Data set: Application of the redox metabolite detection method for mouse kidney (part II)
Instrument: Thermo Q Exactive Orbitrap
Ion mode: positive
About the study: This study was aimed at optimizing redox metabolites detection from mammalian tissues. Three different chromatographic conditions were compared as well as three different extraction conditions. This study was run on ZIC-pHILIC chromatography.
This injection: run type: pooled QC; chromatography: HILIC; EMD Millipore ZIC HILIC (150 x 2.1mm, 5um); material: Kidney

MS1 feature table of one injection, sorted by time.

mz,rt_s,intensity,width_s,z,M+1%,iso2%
139.075,275,4.7e4,85,-,-,-
177.055,275,4.0e4,16,-,-,-
823.758,275,4.0e4,15,-,-,-
209.059,275,3.9e4,13,-,-,-
407.269,277,2.8e5,117,-,-,-
931.853,277,1.1e5,56,-,-,-
382.034,277,8.8e4,19,-,-,-
685.204,277,5.7e4,30,-,-,-
245.149,277,5.0e4,30,-,-,-
128.071,277,4.4e4,42,-,-,-
173.201,277,3.8e4,10,-,-,-
187.181,277,3.3e4,16,-,-,-
217.082,278,2.5e5,19,-,-,-
572.489,278,1.7e5,83,1,41,-
430.954,278,6.3e4,13,-,-,-
928.833,278,6.3e4,49,-,-,-
173.092,278,6.2e4,10,-,-,-
230.175,278,5.6e4,83,-,-,-
138.055,278,5.4e4,24,-,-,-
256.175,278,4.6e4,10,-,-,-
121.065,278,4.2e4,12,-,-,-
194.154,278,4.1e4,34,-,-,-
277.180,278,3.9e4,15,-,-,-
242.223,280,1.8e5,65,-,-,-
206.048,280,1.4e5,21,-,-,-
285.156,280,9.6e4,25,-,-,-
182.030,280,8.7e4,21,-,-,-
146.081,280,7.0e4,31,-,-,-
457.222,280,5.7e4,18,-,-,-
200.201,280,4.2e4,13,-,-,-
434.146,280,4.1e4,12,-,-,-
145.122,280,4.1e4,31,-,-,-
181.122,280,4.0e4,27,-,-,-
151.012,281,7.1e4,97,-,-,-
74.099,281,5.7e4,24,-,-,-
346.223,281,5.3e4,49,-,-,-
232.170,283,7.6e4,196,-,-,-
91.054,283,3.6e4,28,-,-,-
182.190,284,6.0e4,107,-,-,-
250.111,284,4.1e4,9,-,-,-
324.217,284,3.6e4,12,-,-,-
251.047,284,3.6e4,28,-,-,-
166.073,286,2.9e5,21,-,-,-
301.049,286,2.2e5,37,-,-,-
129.104,286,1.5e5,7,-,-,-
438.093,286,9.9e4,25,-,-,-
227.125,286,7.4e4,12,-,-,-
115.063,286,6.8e4,13,-,-,-
136.048,286,5.2e4,10,-,-,-
193.002,286,5.2e4,72,-,-,-
447.397,286,3.8e4,27,-,-,-
388.394,286,3.6e4,15,-,-,-
234.149,286,3.1e4,10,-,-,-
146.118,287,1.3e5,24,-,-,-
273.253,287,9.0e4,107,-,-,-
338.342,287,5.9e4,89,-,-,-
229.199,287,5.4e4,82,-,-,-
226.082,289,2.7e5,19,-,-,-
415.099,289,1.6e5,24,-,-,-
437.081,289,7.2e4,21,-,-,-
156.066,289,4.5e4,18,-,-,-
149.060,290,1.0e5,31,-,-,-
255.145,290,9.7e4,27,-,-,-
185.117,290,5.4e4,114,-,-,-
158.081,290,4.6e4,28,-,-,-
473.321,290,4.1e4,22,-,-,-
74.060,290,4.0e4,24,-,-,-
308.118,291,9.8e4,31,-,-,-
166.094,291,5.8e4,18,-,-,-
165.091,291,4.2e4,16,-,-,-
272.149,291,4.2e4,15,-,-,-
241.155,293,2.3e5,36,-,-,-
298.115,293,1.8e5,19,-,-,-
175.111,293,7.8e4,18,-,-,-
221.059,293,6.5e4,34,-,-,-
131.049,293,5.7e4,16,-,-,-
167.084,293,3.6e4,7,-,-,-
129.105,294,2.6e5,15,-,-,-
245.077,294,2.4e5,19,-,-,-
267.059,294,1.2e5,12,-,-,-
685.014,294,1.2e5,19,-,-,-
318.191,294,1.2e5,24,-,-,-
371.033,294,9.5e4,19,-,-,-
448.291,294,9.4e4,116,-,-,-
249.102,294,8.8e4,31,-,-,-
250.051,294,7.5e4,15,-,-,-
181.053,294,7.4e4,21,-,-,-
210.050,294,6.6e4,19,-,-,-
103.054,294,6.1e4,15,-,-,-
286.212,294,4.4e4,7,-,-,-
284.149,294,3.4e4,16,-,-,-
326.147,294,3.1e4,13,-,-,-
289.041,296,2.7e5,21,-,-,-
160.060,296,9.8e4,21,-,-,-
482.405,296,5.8e4,82,-,-,-
241.999,296,5.3e4,18,-,-,-
223.069,296,5.1e4,9,-,-,-
131.118,296,4.7e4,31,-,-,-
424.364,296,4.5e4,46,-,-,-
205.097,296,4.2e4,13,-,-,-
215.164,296,4.1e4,9,-,-,-
208.100,297,1.3e5,19,-,-,-
338.087,297,9.8e4,22,-,-,-
305.015,297,4.9e4,12,-,-,-
111.117,297,4.1e4,9,-,-,-
256.175,297,4.1e4,36,-,-,-
311.022,299,7.0e4,21,-,-,-
224.186,299,5.3e4,108,-,-,-
102.055,299,4.0e4,13,-,-,-
302.125,300,2.7e5,13,-,-,-
229.155,300,2.6e5,22,-,-,-
289.176,300,9.2e4,25,-,-,-
330.060,300,6.4e4,15,-,-,-
656.582,300,3.5e4,12,-,-,-
186.185,303,4.3e4,31,-,-,-
206.040,303,3.8e4,13,-,-,-
130.086,305,2.5e5,54,-,-,-
276.181,305,1.9e5,22,-,-,-
429.133,305,1.7e5,22,-,-,-
255.091,305,1.1e5,19,-,-,-
252.159,305,8.7e4,123,-,-,-
212.165,305,5.6e4,76,-,-,-
223.034,305,4.9e4,24,-,-,-
193.101,305,4.6e4,10,-,-,-
336.105,305,4.3e4,51,-,-,-
181.122,305,3.9e4,39,-,-,-
200.201,305,3.7e4,10,-,-,-
400.888,305,3.5e4,9,-,-,-
300.202,305,3.2e4,10,-,-,-
120.066,306,1.2e5,48,-,-,-
139.098,306,9.8e4,24,-,-,-
247.129,306,9.7e4,25,-,-,-
210.135,306,8.6e4,24,-,-,-
117.102,306,7.9e4,196,-,-,-
358.201,306,6.5e4,82,-,-,-
327.078,306,6.1e4,92,-,-,-
179.064,306,6.0e4,42,-,-,-
127.087,306,5.2e4,13,-,-,-
170.118,306,5.1e4,57,-,-,-
468.390,306,4.8e4,15,-,-,-
247.227,306,4.7e4,34,-,-,-
332.186,306,4.2e4,13,-,-,-
123.080,306,3.7e4,7,-,-,-
360.202,308,2.7e5,27,-,-,-
137.055,308,1.5e5,22,-,-,-
137.002,308,1.5e5,10,-,-,-
173.154,308,5.9e4,107,-,-,-
460.270,308,5.5e4,45,-,-,-
144.066,308,5.2e4,37,-,-,-
156.102,308,4.7e4,68,-,-,-
355.117,308,4.5e4,22,-,-,-
612.183,308,4.3e4,21,-,-,-
262.144,308,4.3e4,13,-,-,-
380.337,308,4.2e4,27,-,-,-
246.110,308,4.0e4,15,-,-,-
253.118,308,3.9e4,16,-,-,-
199.123,308,3.7e4,24,-,-,-
137.034,309,1.2e5,9,-,-,-
164.038,309,1.2e5,24,-,-,-
137.058,309,8.4e4,15,-,-,-
153.127,309,6.0e4,181,-,-,-
157.086,309,4.2e4,31,-,-,-
246.134,309,3.8e4,15,-,-,-
137.056,311,7.8e4,24,-,-,-
233.175,311,7.3e4,175,-,-,-
336.311,311,5.1e4,100,-,-,-
212.149,311,4.4e4,10,-,-,-
201.052,312,3.4e5,24,-,-,-
201.087,312,1.5e5,39,-,-,-
130.123,312,9.9e4,18,-,-,-
229.118,312,9.5e4,51,-,-,-
322.910,312,8.4e4,52,-,-,-
361.205,312,7.0e4,19,-,-,-
236.150,312,6.1e4,30,-,-,-
231.098,312,5.5e4,22,-,-,-
223.064,312,4.8e4,60,-,-,-
526.432,312,4.7e4,33,-,-,-
168.138,312,4.6e4,49,-,-,-
154.123,312,4.4e4,9,-,-,-
289.274,312,4.3e4,31,-,-,-
183.101,314,1.6e5,25,-,-,-
143.154,314,1.3e5,58,-,-,-
239.994,314,9.2e4,19,-,-,-
417.040,314,7.4e4,104,-,-,-
154.086,314,5.9e4,63,-,-,-
268.191,314,5.7e4,92,-,-,-
342.170,314,5.5e4,85,-,-,-
303.071,314,5.3e4,19,-,-,-
169.097,314,4.7e4,19,-,-,-
74.060,314,4.2e4,30,-,-,-
133.086,314,4.0e4,16,-,-,-
176.005,315,9.4e4,27,-,-,-
202.992,315,9.0e4,18,-,-,-
138.091,315,6.2e4,45,-,-,-
225.146,315,6.1e4,22,-,-,-
306.300,315,5.7e4,101,-,-,-
265.180,315,5.6e4,61,-,-,-
215.164,315,5.1e4,28,-,-,-
150.027,315,5.0e4,43,-,-,-
685.204,315,4.2e4,28,-,-,-
